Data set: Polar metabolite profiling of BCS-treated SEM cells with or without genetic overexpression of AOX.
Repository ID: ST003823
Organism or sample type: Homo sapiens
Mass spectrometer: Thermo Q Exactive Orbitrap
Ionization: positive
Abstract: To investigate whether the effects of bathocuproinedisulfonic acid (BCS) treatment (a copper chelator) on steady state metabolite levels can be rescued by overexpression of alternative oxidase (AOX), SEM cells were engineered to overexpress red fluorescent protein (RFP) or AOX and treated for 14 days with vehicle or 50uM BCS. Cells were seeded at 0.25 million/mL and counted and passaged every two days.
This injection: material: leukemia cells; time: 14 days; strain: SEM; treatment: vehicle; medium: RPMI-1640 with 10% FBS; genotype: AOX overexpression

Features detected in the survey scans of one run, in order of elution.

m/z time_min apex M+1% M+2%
515.411 5.77 4.7e4 - -
72.081 5.77 4.4e4 - -
462.145 5.77 3.8e4 - -
250.987 5.79 3.0e5 - -
266.088 5.79 2.5e5 - -
680.472 5.79 1.1e5 - -
209.153 5.79 9.0e4 - -
837.907 5.79 8.6e4 - -
852.878 5.79 7.8e4 - -
253.179 5.79 6.4e4 - -
114.055 5.79 4.6e4 - -
211.169 5.82 8.5e4 - -
664.453 5.82 8.4e4 - -
164.143 5.82 6.4e4 - -
313.174 5.84 8.3e4 - -
830.898 5.84 7.2e4 - -
383.215 5.84 7.1e4 - -
156.138 5.84 6.0e4 - -
253.154 5.84 5.4e4 - -
815.692 5.84 5.3e4 - -
336.325 5.84 4.9e4 - -
164.066 5.84 4.3e4 - -
722.503 5.84 4.3e4 - -
263.075 5.87 4.1e5 - -
630.044 5.87 2.8e5 30 19
130.086 5.87 2.6e5 - -
836.905 5.87 2.5e5 - -
130.061 5.87 1.9e5 - -
532.438 5.87 1.4e5 - -
375.006 5.87 1.3e5 - -
106.086 5.87 1.3e5 - -
388.985 5.87 1.2e5 - -
391.001 5.87 1.0e5 - -
189.050 5.87 9.9e4 - -
240.142 5.87 9.2e4 - -
128.107 5.87 6.2e4 - -
165.113 5.87 5.4e4 - -
681.475 5.87 5.4e4 - -
137.065 5.87 4.9e4 - -
308.117 5.87 4.5e4 - -
